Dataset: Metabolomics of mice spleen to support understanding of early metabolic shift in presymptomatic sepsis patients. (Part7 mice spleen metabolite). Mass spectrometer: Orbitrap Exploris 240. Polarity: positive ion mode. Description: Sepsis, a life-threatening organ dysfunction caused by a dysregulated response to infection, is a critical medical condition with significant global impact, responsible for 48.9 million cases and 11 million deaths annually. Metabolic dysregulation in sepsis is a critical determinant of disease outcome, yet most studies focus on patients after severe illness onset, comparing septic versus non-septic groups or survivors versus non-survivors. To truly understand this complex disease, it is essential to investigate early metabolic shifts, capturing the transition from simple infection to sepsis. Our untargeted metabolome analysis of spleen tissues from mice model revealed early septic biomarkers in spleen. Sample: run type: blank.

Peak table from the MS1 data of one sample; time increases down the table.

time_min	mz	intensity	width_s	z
8.73	139.112	7.9e4	14	-
8.73	565.855	6.8e4	3	-
8.74	186.185	1.9e5	4	-
8.74	425.774	1.1e5	9	-
8.74	467.875	7.7e4	5	-
8.74	281.912	7.6e4	6	-
8.75	219.174	3.8e5	6	-
8.75	343.154	1.3e5	3	-
8.75	119.086	1.0e5	3	-
8.76	211.109	3.2e5	3	-
8.76	279.204	3.0e5	3	-
8.76	98.984	3.0e5	3	-
8.76	177.127	2.9e5	7	-
8.76	163.075	2.9e5	5	-
8.76	332.292	2.1e5	5	-
8.76	159.117	1.8e5	4	-
8.76	155.047	1.6e5	9	-
8.76	176.119	1.5e5	3	-
8.76	226.141	1.4e5	57	-
8.76	175.112	1.2e5	4	-
8.76	397.343	1.2e5	3	-
8.77	87.084	2.8e5	4	-
8.77	193.122	1.9e5	7	-
8.77	553.407	1.6e5	19	-
8.78	277.237	7.3e4	3	-
8.79	548.452	1.6e5	6	-
8.79	299.258	1.4e5	23	-
8.79	520.333	1.3e5	32	-
8.79	187.133	1.3e5	12	-
8.79	322.952	1.2e5	68	-
8.79	191.143	8.7e4	11	-
8.80	412.335	4.5e5	3	-
8.80	503.290	4.4e5	3	-
8.80	657.427	4.1e5	3	2
8.80	613.169	3.8e5	4	-
8.80	868.656	3.7e5	3	-
8.80	107.588	3.7e5	3	-
8.80	603.214	2.5e5	3	-
8.80	183.174	1.5e5	8	-
8.80	158.097	1.5e5	8	-
8.80	188.128	1.3e5	32	-
8.81	474.354	4.3e5	3	1
8.81	513.245	4.2e5	3	-
8.81	394.303	3.1e5	3	-
8.81	457.358	3.0e5	3	-
8.81	499.265	2.8e5	3	-
8.81	494.263	1.6e5	3	-
8.81	225.185	1.6e5	62	-
8.81	135.080	1.1e5	6	-
8.81	111.080	1.0e5	14	-
8.82	271.238	2.4e5	5	-
8.82	635.152	1.9e5	5	-
8.82	281.247	1.7e5	19	-
8.82	427.328	1.6e5	3	-
8.82	282.883	1.4e5	7	-
8.82	99.080	1.4e5	14	-
8.82	123.092	1.2e5	69	-
8.82	230.183	9.7e4	9	-
8.84	357.245	2.8e5	3	-
8.84	392.285	1.6e5	7	-
8.84	179.107	1.3e5	24	-
8.85	380.300	3.3e5	2	-
8.85	310.201	2.9e5	4	-
8.85	239.070	2.7e5	3	-
8.85	277.237	1.5e5	3	-
8.86	351.099	2.6e5	3	-
8.86	344.186	2.1e5	3	-
8.87	332.292	2.8e5	8	-
8.87	181.050	2.0e5	3	-
8.87	177.091	1.9e5	3	-
8.87	328.215	1.8e5	3	-
8.87	217.068	1.0e5	12	-
8.87	248.900	1.0e5	23	-
8.87	290.926	8.6e4	6	-
8.88	223.097	4.6e5	3	-
8.88	115.039	1.7e5	18	-
8.88	557.348	8.6e4	3	-
8.89	427.267	7.7e4	11	-
8.90	309.119	2.4e5	3	-
8.90	445.276	1.9e5	3	-
8.90	326.146	1.3e5	9	-
8.90	327.264	1.2e5	4	-
8.90	236.072	1.1e5	12	-
8.90	325.200	9.0e4	3	-
8.90	600.698	8.6e4	8	-
8.90	144.983	6.4e4	4	-
8.91	374.326	1.5e5	3	-
8.91	251.128	1.4e5	3	-
8.91	225.148	9.3e4	12	-
8.91	70.065	7.3e4	6	-
8.92	203.128	4.1e5	4	-
8.92	381.297	3.0e5	13	-
8.92	217.143	2.9e5	9	-
8.92	143.070	2.7e5	5	-
8.92	378.249	2.3e5	3	-
8.92	111.044	1.8e5	4	-
8.92	683.293	1.7e5	13	-
8.92	181.071	1.3e5	3	-
8.92	295.226	6.8e4	4	-
8.94	371.101	3.7e5	3	-
8.94	167.055	3.7e5	3	-
8.94	298.082	2.8e5	3	-
8.94	299.062	2.0e5	3	-
8.94	299.079	1.8e5	3	-
8.94	149.045	1.4e5	3	-
8.94	226.141	1.3e5	12	-
8.94	681.996	1.1e5	11	-
8.94	537.535	9.6e4	4	-
8.95	654.259	1.2e5	11	-
8.95	686.440	9.0e4	8	-
8.95	251.164	8.8e4	7	-
8.95	699.265	8.1e4	8	-
8.95	481.817	7.7e4	5	-
8.95	172.170	7.3e4	6	-
8.96	87.084	2.2e5	24	-
8.96	330.210	2.0e5	7	-
8.96	335.165	1.4e5	5	-
8.96	372.892	1.1e5	11	-
8.96	256.227	1.1e5	3	-
8.96	357.147	9.1e4	5	-
8.96	364.834	9.0e4	12	-
8.96	587.366	8.5e4	9	-
8.96	403.233	8.3e4	9	-
8.96	230.183	6.9e4	9	-
8.97	181.049	4.5e5	3	-
8.97	317.115	4.0e5	3	-
8.98	359.291	3.4e5	4	-
8.98	255.194	8.6e4	5	-
8.98	564.359	7.0e4	6	-
8.98	213.160	7.0e4	4	-
8.99	332.331	2.9e5	3	-
8.99	207.174	1.7e5	13	-
8.99	258.279	1.2e5	3	-
9.00	277.237	3.0e5	3	-
9.00	361.327	1.2e5	23	-
9.01	281.173	3.4e5	4	-
9.01	359.243	3.4e5	4	-
9.01	413.266	1.1e5	11	-
9.01	513.322	1.1e5	8	-
9.01	415.210	1.0e5	3	-
9.01	139.112	8.8e4	11	-
9.01	183.138	7.9e4	16	-
9.01	136.989	7.6e4	5	-
9.02	659.482	2.3e5	15	2
9.02	293.209	2.3e5	5	-
9.02	226.217	1.2e5	5	-
9.02	193.122	8.7e4	14	-
9.02	200.128	7.8e4	12	-
9.02	137.096	7.0e4	7	-
9.03	296.899	1.0e5	11	-
9.03	246.863	9.3e4	12	-
9.03	290.926	9.3e4	5	-
9.03	532.710	8.4e4	13	-
9.03	565.354	7.5e4	7	-
9.03	153.127	7.4e4	5	-
9.04	253.143	1.4e5	14	-
9.06	355.215	4.1e5	3	-
9.06	316.321	2.2e5	3	-
9.06	183.174	2.0e5	6	-
9.06	198.185	8.9e4	14	-
9.07	415.248	3.5e5	5	-
9.07	396.240	1.6e5	5	-
9.07	163.112	1.3e5	9	-
9.07	422.348	1.1e5	5	-
9.07	520.333	1.1e5	20	-
9.08	375.255	3.6e5	4	-
9.08	727.478	2.3e5	3	-
9.08	411.253	2.1e5	5	-
9.08	131.070	1.7e5	7	-
9.08	410.292	1.4e5	5	-
9.08	356.248	1.2e5	4	-
9.08	393.297	1.0e5	5	-
9.09	406.297	3.3e5	5	-
9.09	689.492	1.8e5	10	-
9.09	394.316	1.7e5	5	-
9.09	538.144	1.5e5	4	-
9.09	535.335	1.1e5	16	-
9.09	151.112	9.5e4	50	-
9.09	156.138	7.4e4	3	-
9.10	521.327	1.4e5	22	-
9.10	405.301	1.2e5	5	-
9.10	129.055	1.2e5	8	-
9.10	121.101	8.9e4	21	-
9.11	294.920	8.6e4	8	-
9.11	188.128	8.2e4	5	-
9.12	592.128	2.6e5	4	-
9.13	363.320	3.6e5	3	-
9.13	421.323	3.3e5	3	-
9.13	661.312	1.1e5	5	-
9.13	70.065	7.3e4	4	-
9.14	293.209	1.0e5	3	-
9.14	701.409	6.9e4	5	-
9.15	135.117	7.8e4	20	-
9.17	660.487	1.5e5	13	-
9.17	181.122	1.1e5	25	-
9.17	667.980	8.9e4	6	-
9.17	372.892	8.0e4	5	-
9.17	200.128	7.8e4	7	-
9.17	197.154	7.2e4	7	-
9.18	467.205	3.0e5	3	-
9.18	445.223	2.2e5	3	-
9.18	616.462	1.6e5	8	-
9.18	264.253	1.2e5	8	-
9.18	311.116	1.1e5	3	-
9.18	123.092	9.3e4	7	-
9.18	87.085	9.0e4	5	-
9.18	413.266	8.7e4	9	-
9.18	84.044	7.0e4	6	-
9.19	255.232	3.7e5	11	1
9.19	572.437	1.7e5	5	-
9.19	458.181	1.7e5	3	-
9.19	341.266	1.7e5	4	-
9.19	350.327	1.5e5	5	-
9.19	654.258	8.7e4	7	-
9.19	70.073	7.3e4	5	-
9.19	125.032	7.1e4	5	-
9.19	163.075	6.5e4	5	-
9.20	326.378	4.0e5	3	1
9.20	484.384	2.7e5	6	-
9.20	387.274	2.7e5	6	-
9.20	528.411	2.1e5	8	-
9.20	213.185	2.1e5	4	-
9.20	195.174	1.3e5	3	-
9.20	313.236	1.2e5	8	-
9.20	686.439	1.0e5	6	-
9.20	213.160	9.8e4	5	-
9.20	225.148	8.4e4	5	-
9.20	239.200	8.2e4	7	-
9.20	89.085	8.2e4	5	-
9.20	198.185	7.9e4	8	-
9.20	354.270	7.8e4	5	-
9.20	427.378	7.4e4	7	-
9.21	396.332	4.2e5	8	1
9.21	440.358	2.9e5	8	-
9.21	237.221	1.5e5	11	-
9.21	217.068	9.7e4	9	-
9.21	699.266	8.7e4	5	-
9.21	86.060	8.3e4	6	-
9.21	103.075	7.3e4	5	-
9.22	437.374	2.4e5	3	-
9.22	115.039	1.6e5	13	-
9.23	300.290	1.9e5	5	-
9.23	438.379	1.3e5	7	-
9.23	295.226	9.3e4	7	-
9.23	193.143	8.0e4	16	-
9.24	637.468	2.6e5	15	1
9.24	321.148	1.8e5	3	-
9.24	214.217	1.5e5	3	-
9.24	667.479	1.2e5	9	-
9.24	141.001	9.0e4	8	-
9.24	99.080	8.9e4	25	-
9.24	199.126	8.5e4	6	-
9.25	306.264	4.5e5	4	-
9.25	95.085	4.3e5	5	-
9.25	109.101	4.2e5	5	-
9.25	323.200	4.2e5	5	-
9.25	415.210	3.8e5	5	-
9.25	332.262	2.6e5	3	-
9.25	377.254	2.6e5	3	-
9.25	408.295	2.1e5	4	-
9.25	215.201	2.1e5	3	-
9.25	375.146	2.0e5	3	-
9.25	165.164	1.6e5	3	-
9.25	226.217	1.6e5	5	-
9.25	85.101	1.2e5	28	-
9.25	317.248	1.1e5	3	-
9.25	175.090	1.1e5	76	-
9.25	72.044	1.1e5	30	-
9.25	290.926	1.0e5	18	-
9.25	97.101	9.7e4	10	-
9.26	385.292	4.0e5	4	-
9.26	372.347	3.9e5	3	-
9.26	201.185	3.2e5	4	-
9.26	645.465	2.0e5	10	-
9.26	787.982	1.9e5	5	-
9.26	789.037	1.9e5	5	-
9.26	315.234	1.8e5	3	-
9.26	337.216	1.7e5	5	-
9.26	181.086	1.4e5	3	-
9.28	310.238	4.6e5	4	-
9.28	503.205	4.3e5	4	-
9.28	637.970	2.1e5	11	2
9.28	394.353	1.8e5	3	-
9.28	237.148	1.8e5	4	-
9.29	233.190	3.2e5	5	-
9.29	239.237	9.9e4	4	-
9.29	149.961	9.0e4	12	-
9.30	834.511	1.4e5	3	-
9.31	645.967	1.1e5	10	-
9.33	347.125	7.0e4	4	-
9.34	407.337	1.7e5	3	-
9.34	214.216	1.4e5	3	-
9.34	179.107	1.0e5	4	-
9.34	121.101	7.9e4	12	-
9.34	103.050	7.6e4	5	-
9.35	443.241	1.1e5	8	-
9.35	438.379	1.0e5	26	-
9.35	199.126	8.0e4	7	-
9.35	246.863	7.5e4	8	-
9.35	113.096	7.4e4	6	-
9.36	98.079	7.1e4	5	-
9.37	355.285	1.5e5	7	-
9.37	86.060	9.5e4	9	-
9.37	237.185	7.2e4	6	-
9.38	395.277	1.1e5	3	-
9.38	295.226	8.3e4	18	-
9.38	654.333	8.1e4	11	-
9.38	197.117	7.7e4	5	-
9.40	397.271	4.5e5	10	1
9.40	187.133	8.1e4	7	-
9.40	440.358	7.5e4	4	-
9.40	518.812	6.8e4	12	-
9.41	623.453	1.7e5	8	2
9.41	267.268	1.4e5	18	-
9.41	293.209	9.0e4	4	-
9.41	337.272	6.6e4	7	-
9.42	293.173	2.8e5	4	-
9.42	741.458	2.2e5	6	2
9.42	473.345	2.0e5	3	-
9.42	413.251	1.6e5	3	-
9.42	373.259	1.4e5	3	-
9.42	390.358	1.3e5	10	-
9.42	557.348	9.8e4	9	-
9.42	243.195	8.9e4	13	-
9.42	482.405	8.5e4	16	-
9.42	281.912	7.9e4	8	-
9.42	213.160	6.2e4	5	-
9.43	271.190	4.3e5	4	-
9.43	719.445	2.5e5	7	2
9.43	288.216	2.1e5	4	-
9.43	615.957	1.8e5	23	-
9.43	193.970	8.2e4	7	-
9.44	344.226	3.3e5	10	-
9.44	349.181	1.5e5	5	-
9.44	253.180	8.7e4	12	-
9.44	526.432	6.8e4	7	-
9.45	697.432	4.2e5	5	2
9.45	364.227	2.2e5	5	-
9.45	393.309	1.9e5	4	-
9.45	115.038	1.4e5	7	-
9.45	225.184	1.0e5	11	-
9.45	402.339	1.0e5	8	-
9.45	298.274	8.7e4	3	-
9.45	244.227	8.6e4	10	-
9.45	103.075	7.3e4	5	-
9.46	179.107	1.0e5	14	-
9.46	427.378	9.4e4	13	-
9.46	255.158	8.3e4	15	-
9.46	528.768	7.7e4	5	-
9.46	183.138	6.2e4	5	-
9.47	615.455	2.6e5	22	-
9.47	364.834	8.5e4	12	-
9.47	137.096	8.4e4	18	-
9.48	214.216	1.2e5	4	-
9.48	495.224	8.8e4	25	-
9.48	190.988	7.6e4	5	-
9.49	97.101	8.6e4	16	-
9.49	291.195	8.4e4	12	-
9.50	115.039	1.8e5	9	-
9.50	704.516	1.4e5	3	-
9.50	98.096	1.2e5	26	-
9.50	246.863	7.7e4	3	-
9.50	237.185	7.4e4	7	-
9.52	280.225	2.1e5	6	-
9.52	660.489	1.8e5	3	-
9.52	158.096	1.1e5	32	-
9.52	472.781	7.5e4	6	-
9.53	616.462	2.4e5	5	-
9.53	601.440	1.7e5	13	2
9.53	199.133	8.9e4	5	-
9.53	253.143	7.7e4	6	-
9.53	249.206	7.2e4	4	-
9.53	73.969	6.8e4	5	-
9.53	354.270	6.6e4	9	-
9.54	269.209	3.0e5	5	-
9.54	572.437	2.9e5	3	-
9.54	361.222	2.3e5	5	-
9.54	273.097	1.1e5	3	-
9.54	298.310	1.1e5	4	-
9.54	327.078	9.7e4	126	-
9.54	85.101	9.2e4	8	-
9.54	89.085	8.3e4	9	-
9.55	528.411	3.0e5	4	-
9.55	264.253	2.3e5	4	-
9.55	143.070	1.1e5	7	-
9.55	213.160	9.8e4	9	-
9.55	296.899	8.1e4	18	-
9.55	701.410	8.0e4	8	-
9.55	467.875	7.7e4	11	-
9.55	347.126	7.0e4	13	-
9.56	484.385	3.6e5	4	1
9.56	433.776	1.9e5	9	2
9.56	579.426	1.7e5	10	-
9.56	200.128	1.1e5	20	-
9.56	89.071	8.4e4	24	-
9.56	557.348	8.1e4	5	-
9.57	440.358	4.2e5	4	-
9.57	408.253	1.8e5	9	-
9.57	129.055	1.0e5	20	-
9.57	144.983	8.0e4	4	-
